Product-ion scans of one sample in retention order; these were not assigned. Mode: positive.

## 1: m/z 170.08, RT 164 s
MZ	abundance
152.045	1.00
127.983	0.65
109.922	0.17
123.996	0.16
153.003	0.16
142.051	0.10
111.016	0.09
161.165	0.08
138.066	0.06
126.097	0.06
111.983	0.06
86.017	0.04
98.038	0.04
114.063	0.03
124.936	0.03
139.909	0.03
109.015	0.03
81.954	0.03
59.977	0.02
126.956	0.02
144.058	0.02
135.123	0.02

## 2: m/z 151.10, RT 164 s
MZ	abundance
88.894	1.00
132.985	0.76
109.945	0.21
106.930	0.14
109.046	0.09
122.958	0.08
134.031	0.03
128.034	0.02
63.036	0.02
111.142	0.02
94.969	0.02
84.002	0.02

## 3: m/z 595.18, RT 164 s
MZ	abundance
577.162	1.00
578.104	0.39
559.065	0.25
576.247	0.16
551.235	0.12
550.157	0.11
549.103	0.10
585.510	0.08
533.156	0.08
534.249	0.07
586.096	0.05
564.818	0.05
335.020	0.05
531.017	0.05
515.214	0.04
520.177	0.04
480.155	0.04
523.084	0.03
460.204	0.03
485.373	0.03
237.158	0.03
558.213	0.03

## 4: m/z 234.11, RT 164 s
MZ	abundance
234.110	1.00
216.054	0.64
188.042	0.15
192.032	0.12
190.032	0.10
206.102	0.08
217.079	0.07
224.929	0.06
175.992	0.05
198.108	0.05
174.083	0.04
175.127	0.04
203.929	0.04
172.164	0.03
211.056	0.03
189.049	0.03
201.895	0.02
191.141	0.02
184.021	0.02
220.072	0.02
203.159	0.02
171.097	0.02

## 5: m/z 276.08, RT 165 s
MZ	abundance
258.048	1.00
230.030	0.27
232.058	0.23
257.140	0.21
259.046	0.20
240.089	0.18
248.104	0.15
231.071	0.12
216.043	0.12
245.968	0.10
216.972	0.10
247.134	0.09
215.044	0.08
212.112	0.07
204.197	0.06
214.178	0.06
218.018	0.05
234.025	0.05
162.141	0.05
189.109	0.04
172.089	0.04
185.994	0.04

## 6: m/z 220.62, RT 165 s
MZ	abundance
203.049	1.00
201.997	0.94
175.992	0.39
175.135	0.28
177.979	0.27
174.006	0.21
193.039	0.20
192.066	0.20
203.983	0.19
177.017	0.16
179.123	0.15
160.985	0.12
184.014	0.10
160.120	0.10
196.972	0.09
163.099	0.08
189.918	0.08
205.055	0.08
161.956	0.07
211.773	0.07
188.820	0.06
163.947	0.06

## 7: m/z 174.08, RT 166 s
MZ	abundance
155.966	1.00
142.015	0.76
125.022	0.21
156.976	0.18
132.011	0.18
127.967	0.11
145.997	0.10
113.982	0.08
113.102	0.08
129.914	0.06
164.953	0.06
111.844	0.05
125.997	0.04
114.949	0.03
86.089	0.02
102.088	0.02
133.070	0.02
138.001	0.02
144.023	0.02
143.081	0.02
147.126	0.02
110.078	0.01

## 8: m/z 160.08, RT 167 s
MZ	abundance
142.098	1.00
113.914	0.44
132.014	0.40
128.078	0.19
118.015	0.19
151.082	0.13
143.043	0.13
96.070	0.08
87.939	0.08
119.010	0.07
111.882	0.06
123.996	0.06
98.998	0.05
84.089	0.04
114.906	0.03
101.080	0.02
145.114	0.02
72.987	0.02

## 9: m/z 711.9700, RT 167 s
MZ	abundance
693.217	1.00
694.163	0.90
668.390	0.51
667.231	0.38
676.131	0.19
675.185	0.18
612.523	0.15
639.283	0.14
405.055	0.13
671.882	0.13
635.205	0.12
650.145	0.11
662.345	0.10
549.057	0.10
630.052	0.10
702.518	0.10
418.333	0.09
647.797	0.08
681.397	0.08
651.143	0.07
602.730	0.07
586.101	0.07

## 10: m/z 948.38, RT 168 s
MZ	abundance
930.171	1.00
907.534	0.45
490.683	0.29
886.294	0.18
408.267	0.18
721.224	0.17
904.094	0.16
693.408	0.16
912.320	0.15
929.294	0.14
891.269	0.14
763.476	0.14
926.591	0.13
840.571	0.13
845.592	0.13
480.174	0.12
568.426	0.11
876.142	0.11
780.256	0.11
611.268	0.11
639.321	0.11
659.282	0.11

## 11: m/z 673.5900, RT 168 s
MZ	abundance
655.163	1.00
656.163	0.54
637.028	0.17
664.128	0.14
599.890	0.14
638.292	0.13
629.513	0.13
630.229	0.09
612.239	0.09
614.158	0.08
320.149	0.07
627.179	0.07
593.115	0.06
514.348	0.06
366.440	0.06
524.873	0.06
659.251	0.06
358.853	0.05
571.350	0.05
641.438	0.05
383.207	0.05
503.108	0.05

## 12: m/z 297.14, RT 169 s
MZ	abundance
279.115	1.00
278.189	0.20
280.091	0.18
297.139	0.18
251.025	0.14
253.117	0.12
237.136	0.09
261.209	0.07
235.173	0.07
233.129	0.06
238.076	0.06
252.170	0.05
234.166	0.05
250.167	0.05
288.143	0.04
269.089	0.04
222.083	0.04
254.077	0.04
236.189	0.04
208.182	0.03
262.077	0.03
224.012	0.03

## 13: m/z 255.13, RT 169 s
MZ	abundance
237.095	1.00
236.048	0.32
238.078	0.21
209.084	0.19
211.017	0.11
195.058	0.09
193.149	0.08
218.998	0.08
179.995	0.08
227.115	0.07
168.119	0.06
194.071	0.06
154.868	0.05
208.077	0.05
210.048	0.05
195.902	0.05
212.001	0.05
223.086	0.04
191.087	0.04
192.154	0.03
180.963	0.03
166.073	0.03

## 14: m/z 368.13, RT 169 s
MZ	abundance
350.133	1.00
349.081	0.32
351.049	0.26
324.092	0.17
322.031	0.15
332.042	0.12
306.079	0.11
323.116	0.09
308.079	0.09
307.193	0.07
331.143	0.06
333.193	0.05
337.106	0.05
294.114	0.04
305.097	0.04
340.164	0.04
358.928	0.04
321.206	0.04
317.977	0.04
278.173	0.03
280.128	0.03
309.247	0.03

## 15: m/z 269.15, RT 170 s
MZ	abundance
251.077	1.00
252.113	0.17
223.152	0.14
209.151	0.14
225.111	0.08
233.200	0.08
195.227	0.07
241.114	0.07
210.024	0.07
207.135	0.05
259.708	0.04
207.995	0.03
205.009	0.03
237.072	0.03
194.212	0.03
172.044	0.03
227.092	0.02
216.261	0.02
234.105	0.02
197.121	0.02
196.164	0.02
184.013	0.02

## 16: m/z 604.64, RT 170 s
MZ	abundance
586.172	1.00
587.179	0.87
561.151	0.22
560.216	0.20
569.137	0.19
559.330	0.17
588.223	0.14
543.192	0.12
545.031	0.12
594.839	0.10
576.273	0.10
550.959	0.09
558.156	0.08
542.362	0.08
568.138	0.08
526.277	0.08
461.125	0.08
539.979	0.06
532.108	0.06
488.083	0.06
570.026	0.04
544.142	0.04

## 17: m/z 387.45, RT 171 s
MZ	abundance
369.123	1.00
370.110	0.42
343.136	0.18
351.057	0.14
342.083	0.10
344.151	0.10
341.222	0.09
352.033	0.08
325.092	0.06
298.137	0.05
358.177	0.04
326.161	0.04
328.118	0.04
327.130	0.04
345.171	0.04
324.168	0.04
378.742	0.04
305.212	0.03
360.241	0.03
297.156	0.03
269.127	0.03
316.219	0.03

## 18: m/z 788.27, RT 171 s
MZ	abundance
770.056	1.00
766.190	0.30
708.194	0.29
744.189	0.29
682.880	0.26
596.913	0.20
529.297	0.19
266.128	0.18
687.269	0.18
716.115	0.17
471.216	0.16
661.011	0.16
604.708	0.16
770.632	0.15
766.861	0.15
549.145	0.15
699.230	0.14
726.233	0.13
693.622	0.13
376.149	0.13
523.226	0.13
495.606	0.12

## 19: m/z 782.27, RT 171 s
MZ	abundance
764.163	1.00
738.127	0.69
764.976	0.27
722.238	0.24
728.219	0.22
720.267	0.21
651.365	0.18
763.638	0.17
746.133	0.16
293.224	0.15
552.342	0.14
563.923	0.13
432.219	0.12
638.393	0.12
684.293	0.11
695.311	0.10
567.249	0.10
397.157	0.10
720.962	0.10
750.465	0.10
741.798	0.10
599.631	0.09

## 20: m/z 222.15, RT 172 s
MZ	abundance
204.045	1.00
176.117	0.19
205.045	0.14
178.164	0.13
148.023	0.10
179.985	0.09
194.047	0.08
207.220	0.07
162.025	0.06
177.063	0.04
166.160	0.04
138.020	0.04
164.148	0.04
160.926	0.03
160.054	0.03
179.123	0.03
136.094	0.03
150.005	0.03
186.129	0.03
203.082	0.03
213.112	0.02
190.101	0.02

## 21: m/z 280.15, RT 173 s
MZ	abundance
164.063	1.00
262.094	0.58
234.150	0.10
236.091	0.10
263.105	0.08
220.141	0.07
252.120	0.05
244.066	0.05
218.170	0.04
194.155	0.04
250.149	0.03
235.083	0.03
150.069	0.03
206.085	0.03
190.041	0.02
270.833	0.02
192.016	0.02
180.147	0.02
221.000	0.02
208.092	0.02
216.110	0.02
238.152	0.02

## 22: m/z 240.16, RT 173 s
MZ	abundance
222.036	1.00
180.078	0.23
223.155	0.16
194.047	0.15
171.993	0.10
212.057	0.10
195.963	0.10
204.078	0.09
195.002	0.08
181.107	0.06
204.962	0.06
209.090	0.04
178.177	0.04
154.007	0.04
198.043	0.04
182.174	0.04
162.025	0.03
152.101	0.03
164.048	0.03
167.995	0.03
184.015	0.03
208.111	0.02

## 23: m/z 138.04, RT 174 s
MZ	abundance
95.863	1.00
120.954	0.76
119.878	0.70
109.864	0.49
111.012	0.29
96.916	0.15
82.036	0.14
68.928	0.13
128.964	0.11
95.018	0.08
71.950	0.06
127.888	0.06
125.836	0.05
105.890	0.05
83.952	0.03
79.955	0.02
107.958	0.02
98.027	0.02
81.036	0.02
123.123	0.01
93.011	0.01

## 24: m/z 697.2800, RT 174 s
MZ	abundance
679.141	1.00
661.089	0.39
476.111	0.33
680.108	0.19
553.361	0.18
651.164	0.14
662.091	0.11
653.021	0.10
615.370	0.09
635.329	0.08
453.804	0.08
643.100	0.07
643.966	0.07
633.960	0.07
653.574	0.07
546.688	0.06
565.208	0.06
502.540	0.06
688.291	0.05
675.186	0.05
328.959	0.05
327.159	0.05

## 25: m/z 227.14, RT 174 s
MZ	abundance
209.078	1.00
209.940	0.19
181.051	0.19
207.989	0.12
217.796	0.10
157.077	0.08
183.053	0.08
167.976	0.08
191.022	0.07
167.172	0.07
199.047	0.06
169.112	0.06
112.046	0.05
195.943	0.05
182.059	0.05
154.978	0.04
185.237	0.04
129.038	0.04
153.028	0.04
197.166	0.03
195.175	0.03
162.998	0.03

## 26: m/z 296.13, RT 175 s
MZ	abundance
278.086	1.00
277.028	0.35
250.135	0.23
279.025	0.22
236.085	0.18
252.101	0.17
260.061	0.12
234.130	0.10
251.026	0.09
268.160	0.06
249.041	0.06
259.132	0.05
235.178	0.05
222.113	0.05
253.177	0.04
206.035	0.04
212.028	0.04
150.168	0.04
194.154	0.04
196.062	0.04
207.131	0.04
233.075	0.04

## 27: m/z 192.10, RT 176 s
MZ	abundance
174.074	1.00
164.007	0.44
149.951	0.17
162.005	0.14
146.008	0.14
146.918	0.12
182.841	0.11
150.982	0.11
175.031	0.11
119.081	0.09
120.074	0.08
177.089	0.07
156.041	0.07
159.974	0.06
149.085	0.05
171.172	0.05
80.919	0.05
122.160	0.04
132.003	0.04
165.081	0.04
163.046	0.04
82.113	0.04

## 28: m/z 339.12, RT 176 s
MZ	abundance
321.096	1.00
322.052	0.18
295.112	0.17
302.976	0.12
293.026	0.12
320.141	0.06
279.145	0.05
277.158	0.05
294.067	0.05
311.182	0.04
329.937	0.04
278.091	0.03
296.014	0.03
280.115	0.03
292.004	0.03
265.041	0.03
274.985	0.02
259.134	0.02
235.005	0.02
260.111	0.02
267.157	0.02
261.010	0.02

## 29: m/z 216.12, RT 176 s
MZ	abundance
198.092	1.00
157.062	0.43
156.056	0.22
141.988	0.17
199.218	0.16
170.041	0.15
184.068	0.14
188.171	0.13
172.112	0.09
174.140	0.07
152.130	0.07
174.867	0.06
197.137	0.05
160.094	0.05
139.061	0.04
179.900	0.04
139.991	0.03
188.969	0.03
171.017	0.03
122.008	0.03
212.805	0.03
114.115	0.03

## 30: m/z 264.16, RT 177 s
MZ	abundance
246.104	1.00
218.080	0.39
220.093	0.31
161.949	0.29
202.000	0.20
204.035	0.14
228.055	0.12
200.018	0.12
134.010	0.12
218.995	0.11
190.041	0.11
247.033	0.10
236.146	0.09
192.090	0.08
188.030	0.06
164.013	0.05
204.965	0.05
178.053	0.05
174.011	0.04
160.108	0.04
222.159	0.04
149.882	0.04

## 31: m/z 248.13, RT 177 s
MZ	abundance
230.080	1.00
230.926	0.21
202.006	0.17
204.102	0.15
220.101	0.13
188.017	0.11
206.080	0.09
186.105	0.09
238.976	0.07
202.967	0.07
190.140	0.06
212.068	0.05
216.072	0.05
189.052	0.05
225.772	0.04
162.016	0.04
184.082	0.04
233.135	0.04
176.131	0.04
160.013	0.03
205.132	0.03
192.000	0.03

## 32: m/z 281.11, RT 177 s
MZ	abundance
263.087	1.00
262.076	0.26
237.109	0.24
164.007	0.24
235.057	0.14
264.068	0.13
164.999	0.11
221.099	0.08
245.190	0.07
219.066	0.07
220.150	0.07
236.087	0.07
252.986	0.06
208.166	0.05
234.042	0.05
218.092	0.04
121.968	0.04
216.096	0.04
222.052	0.04
123.060	0.03
239.223	0.03
204.997	0.03

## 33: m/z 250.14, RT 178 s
MZ	abundance
232.088	1.00
206.085	0.15
233.050	0.14
204.090	0.12
190.106	0.09
222.068	0.08
214.037	0.06
240.836	0.06
188.151	0.05
205.027	0.04
191.112	0.04
235.217	0.04
178.117	0.04
186.106	0.04
192.142	0.04
218.037	0.03
162.147	0.03
201.038	0.03
164.089	0.03
148.009	0.03
176.029	0.03
228.225	0.03

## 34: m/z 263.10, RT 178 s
MZ	abundance
245.074	1.00
246.100	0.54
244.121	0.33
218.080	0.27
219.077	0.26
148.027	0.24
217.072	0.18
202.034	0.15
204.021	0.13
200.119	0.11
203.113	0.10
147.007	0.10
235.128	0.10
176.144	0.10
227.120	0.08
190.070	0.08
216.136	0.08
162.104	0.07
172.055	0.06
220.978	0.06
220.073	0.06
234.165	0.06

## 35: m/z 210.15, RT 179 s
MZ	abundance
192.079	1.00
150.080	0.72
164.073	0.29
193.071	0.23
182.117	0.20
168.132	0.09
166.060	0.08
109.905	0.07
151.098	0.07
83.886	0.07
149.090	0.07
165.048	0.07
152.046	0.06
137.084	0.05
175.043	0.05
153.946	0.05
123.967	0.04
95.068	0.04
167.062	0.03
180.061	0.03
201.107	0.03
181.195	0.03

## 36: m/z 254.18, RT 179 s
MZ	abundance
236.105	1.00
223.039	0.22
208.113	0.20
194.068	0.19
237.025	0.16
210.192	0.12
218.067	0.08
235.092	0.07
226.080	0.07
209.056	0.07
192.197	0.05
196.102	0.05
219.073	0.05
190.052	0.05
166.124	0.05
212.034	0.04
181.081	0.04
182.113	0.03
180.053	0.03
114.084	0.03
195.140	0.03
178.058	0.03

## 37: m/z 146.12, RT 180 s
MZ	abundance
99.967	1.00
128.091	0.85
128.938	0.35
118.087	0.16
103.894	0.11
102.128	0.07
85.999	0.06
97.912	0.05
123.990	0.05
100.965	0.05
114.988	0.04
72.015	0.04
89.063	0.04
114.027	0.03
83.926	0.02
137.133	0.02
71.039	0.01

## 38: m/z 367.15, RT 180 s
MZ	abundance
349.072	1.00
350.090	0.30
247.078	0.24
348.156	0.22
229.059	0.20
321.097	0.17
331.108	0.16
323.092	0.13
322.167	0.10
367.148	0.07
332.000	0.07
305.099	0.07
307.163	0.06
271.062	0.05
338.210	0.05
320.117	0.05
330.256	0.04
294.109	0.04
308.065	0.04
337.091	0.04
306.034	0.04
276.172	0.04

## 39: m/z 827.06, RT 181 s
MZ	abundance
808.219	1.00
809.222	0.93
791.211	0.48
804.147	0.32
447.203	0.31
782.204	0.31
662.501	0.26
765.137	0.26
810.102	0.26
754.488	0.25
661.212	0.23
797.488	0.23
571.089	0.18
783.185	0.18
560.863	0.18
607.882	0.18
727.262	0.17
520.418	0.15
747.368	0.15
292.157	0.15
641.085	0.14
736.183	0.14

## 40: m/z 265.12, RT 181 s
MZ	abundance
247.030	1.00
248.097	0.22
219.150	0.22
221.081	0.17
237.010	0.13
229.108	0.11
220.034	0.09
205.027	0.08
191.088	0.06
205.998	0.06
203.046	0.06
229.958	0.05
122.075	0.05
235.151	0.05
204.057	0.05
160.957	0.05
256.125	0.04
162.142	0.04
208.983	0.04
192.021	0.04
179.961	0.04
201.171	0.03

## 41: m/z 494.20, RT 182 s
MZ	abundance
476.162	1.00
477.078	0.18
450.142	0.14
458.116	0.07
432.149	0.07
475.661	0.05
329.090	0.04
448.193	0.04
347.076	0.04
459.175	0.04
440.090	0.03
320.048	0.03
485.203	0.03
441.128	0.03
449.126	0.03
464.352	0.03
423.094	0.02
433.225	0.02
471.133	0.02
406.064	0.02
414.097	0.02
386.278	0.02

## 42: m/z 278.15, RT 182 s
MZ	abundance
260.046	1.00
232.073	0.18
234.051	0.13
261.090	0.12
250.089	0.10
218.156	0.09
242.028	0.08
233.086	0.06
214.054	0.05
206.046	0.05
216.076	0.04
190.083	0.04
259.199	0.04
200.139	0.03
192.204	0.03
236.062	0.03
178.094	0.03
219.073	0.03
188.020	0.03
248.134	0.03
269.075	0.03
205.084	0.03

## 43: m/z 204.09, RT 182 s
MZ	abundance
186.043	1.00
125.949	0.30
158.022	0.20
167.903	0.19
186.987	0.11
176.107	0.07
162.156	0.07
144.973	0.06
138.023	0.05
160.090	0.05
144.035	0.04
172.059	0.03
159.071	0.03
146.042	0.03
195.118	0.03
142.036	0.02
163.130	0.02
130.002	0.02
108.912	0.01
154.054	0.01
174.224	0.01
101.974	0.01

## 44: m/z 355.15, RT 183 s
MZ	abundance
337.043	1.00
338.028	0.17
309.072	0.14
318.986	0.13
311.174	0.12
295.086	0.07
292.998	0.06
310.047	0.06
336.174	0.06
320.202	0.04
296.032	0.04
294.117	0.03
291.021	0.03
308.108	0.03
282.041	0.03
327.132	0.03
275.192	0.02
301.221	0.02
292.124	0.02
265.156	0.02
314.134	0.02
281.068	0.02

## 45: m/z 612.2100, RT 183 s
MZ	abundance
594.161	1.00
595.132	0.27
568.192	0.25
318.045	0.17
550.183	0.13
576.266	0.12
593.150	0.11
559.138	0.09
575.734	0.09
603.528	0.09
551.118	0.08
569.244	0.07
523.090	0.07
576.966	0.07
567.233	0.06
566.173	0.06
402.964	0.05
529.391	0.04
581.400	0.04
429.002	0.04
580.133	0.04
435.133	0.04

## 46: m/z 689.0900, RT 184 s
MZ	abundance
670.182	1.00
671.089	0.97
672.161	0.36
644.104	0.31
651.997	0.28
653.216	0.22
471.030	0.17
679.190	0.15
559.088	0.12
679.789	0.11
538.194	0.11
600.162	0.11
673.251	0.10
645.099	0.10
529.037	0.10
609.428	0.09
251.120	0.09
614.402	0.08
546.206	0.08
611.405	0.08
659.093	0.07
627.392	0.07

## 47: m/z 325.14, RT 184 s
MZ	abundance
307.086	1.00
269.149	0.22
308.091	0.18
279.088	0.18
268.118	0.16
281.118	0.11
289.071	0.09
265.119	0.08
263.224	0.06
251.109	0.05
297.114	0.04
294.983	0.04
261.076	0.03
225.113	0.03
253.077	0.03
239.137	0.03
247.072	0.03
279.993	0.02
236.144	0.02
265.951	0.02
237.161	0.02
195.965	0.02

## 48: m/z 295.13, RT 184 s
MZ	abundance
277.022	1.00
276.116	0.19
251.025	0.13
278.095	0.13
249.146	0.12
233.106	0.09
259.116	0.07
250.099	0.06
265.059	0.06
234.027	0.05
120.005	0.05
235.079	0.04
206.115	0.03
232.042	0.03
267.097	0.03
236.137	0.03
207.154	0.03
137.087	0.02
260.082	0.02
223.072	0.02
248.127	0.02
252.144	0.02

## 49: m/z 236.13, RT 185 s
MZ	abundance
218.084	1.00
192.057	0.21
190.066	0.16
176.037	0.16
219.080	0.13
200.095	0.10
208.118	0.08
164.138	0.06
177.074	0.06
194.209	0.06
162.084	0.04
201.066	0.04
180.025	0.04
150.084	0.04
193.080	0.04
121.080	0.04
178.110	0.04
221.083	0.03
204.170	0.02
138.180	0.02
178.960	0.02
191.035	0.02

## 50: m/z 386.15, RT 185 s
MZ	abundance
368.089	1.00
369.071	0.18
350.090	0.13
342.201	0.11
326.141	0.09
340.095	0.09
377.089	0.06
324.117	0.05
351.022	0.05
340.878	0.03
323.186	0.03
327.357	0.03
343.275	0.03
280.241	0.02
332.867	0.02
268.173	0.02
358.057	0.02
296.137	0.02
288.236	0.02
306.078	0.02
196.163	0.02
332.015	0.02

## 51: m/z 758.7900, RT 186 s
MZ	abundance
740.225	1.00
741.179	0.80
714.330	0.35
749.271	0.25
696.210	0.24
722.198	0.24
502.989	0.14
724.151	0.11
493.985	0.10
679.149	0.10
595.199	0.10
290.223	0.10
742.243	0.10
723.474	0.10
715.277	0.09
669.217	0.09
539.123	0.09
699.049	0.09
712.376	0.08
456.159	0.08
721.696	0.08
369.371	0.08

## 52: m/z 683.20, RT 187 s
MZ	abundance
665.159	1.00
664.179	0.36
621.433	0.15
647.220	0.15
674.059	0.14
638.333	0.13
673.374	0.11
646.364	0.11
638.911	0.11
603.389	0.10
666.066	0.10
593.157	0.09
594.048	0.09
620.031	0.08
435.306	0.08
629.338	0.07
493.183	0.06
420.323	0.05
651.107	0.05
400.919	0.05
652.890	0.05
575.836	0.05

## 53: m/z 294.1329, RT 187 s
MZ	abundance
276.124	1.00
294.132	0.36
277.008	0.34
275.074	0.23
234.062	0.20
248.097	0.18
250.131	0.17
249.141	0.13
232.130	0.11
258.085	0.09
233.028	0.07
266.230	0.06
219.110	0.06
230.088	0.06
259.124	0.06
284.909	0.05
247.097	0.05
190.156	0.05
208.029	0.05
192.124	0.04
231.204	0.04
205.989	0.04

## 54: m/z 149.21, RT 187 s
MZ	abundance
130.997	1.00
132.030	0.52
120.943	0.47
107.059	0.38
113.133	0.32
121.961	0.19
92.975	0.18
107.945	0.11
100.074	0.08
120.046	0.06
104.952	0.04
82.968	0.03
114.954	0.03
83.949	0.03
101.046	0.02
103.083	0.01
85.083	0.01

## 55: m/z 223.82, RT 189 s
MZ	abundance
206.004	1.00
205.048	0.89
177.017	0.25
178.038	0.20
164.081	0.17
163.097	0.13
195.077	0.13
179.968	0.12
207.042	0.12
194.020	0.12
181.077	0.11
164.933	0.10
179.134	0.09
196.111	0.08
182.054	0.07
151.064	0.05
193.177	0.05
213.982	0.04
161.050	0.04
188.202	0.04
162.090	0.04
134.891	0.04

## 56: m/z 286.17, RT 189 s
MZ	abundance
268.071	1.00
226.092	0.99
212.046	0.45
269.070	0.37
242.119	0.19
240.124	0.13
250.083	0.08
241.171	0.08
225.102	0.07
211.059	0.05
276.952	0.05
165.994	0.05
258.035	0.05
267.174	0.05
198.065	0.04
224.053	0.04
226.961	0.04
222.128	0.04
228.073	0.03
207.999	0.03
243.924	0.03
169.020	0.03

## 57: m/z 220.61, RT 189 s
MZ	abundance
203.047	1.00
202.044	0.53
192.059	0.11
204.071	0.11
176.013	0.10
175.136	0.10
174.166	0.10
179.114	0.10
178.064	0.09
177.097	0.09
148.152	0.07
211.876	0.07
162.102	0.06
161.028	0.06
160.106	0.05
205.176	0.05
206.018	0.04
133.101	0.04
150.089	0.03
193.196	0.03
190.232	0.03
191.177	0.03

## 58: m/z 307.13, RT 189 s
MZ	abundance
289.119	1.00
288.108	0.27
290.082	0.18
263.097	0.18
261.077	0.13
245.030	0.13
271.134	0.12
261.984	0.11
178.032	0.09
247.097	0.06
264.103	0.06
177.099	0.06
246.160	0.06
175.052	0.05
248.050	0.05
260.072	0.05
244.124	0.04
270.220	0.03
230.122	0.03
202.095	0.03
253.133	0.03
219.056	0.03

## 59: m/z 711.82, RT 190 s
MZ	abundance
694.119	1.00
693.133	0.79
676.157	0.20
702.588	0.18
667.224	0.17
651.243	0.14
668.099	0.12
650.355	0.11
565.541	0.10
694.991	0.10
491.778	0.09
626.480	0.09
444.144	0.07
598.411	0.07
566.159	0.07
533.748	0.07
580.069	0.07
336.976	0.06
638.954	0.06
593.106	0.06
657.078	0.06
594.245	0.06

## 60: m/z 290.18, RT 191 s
MZ	abundance
272.100	1.00
273.016	0.21
246.057	0.19
244.028	0.17
254.169	0.11
228.071	0.10
230.001	0.08
232.028	0.08
216.014	0.07
245.088	0.07
226.082	0.06
262.174	0.06
231.226	0.05
200.205	0.05
217.103	0.05
202.069	0.04
247.140	0.04
271.172	0.04
260.294	0.04
129.058	0.04
229.045	0.04
240.199	0.04

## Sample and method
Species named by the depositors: Coral reef sea water
Instrument: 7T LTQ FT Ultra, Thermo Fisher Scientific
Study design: Dissolved organic matter in reef seawater was profiled to test how sponge metabolism changes its composition. Seawater entering (inhalant) and exiting (exhalent) two Caribbean sponge species was compared with off reef seawater.
Setting: near-shore hard bottom reef
Method: reverse phase LC, positive ESI, FT-ICR
Material: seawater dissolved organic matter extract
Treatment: off reef seawater
Data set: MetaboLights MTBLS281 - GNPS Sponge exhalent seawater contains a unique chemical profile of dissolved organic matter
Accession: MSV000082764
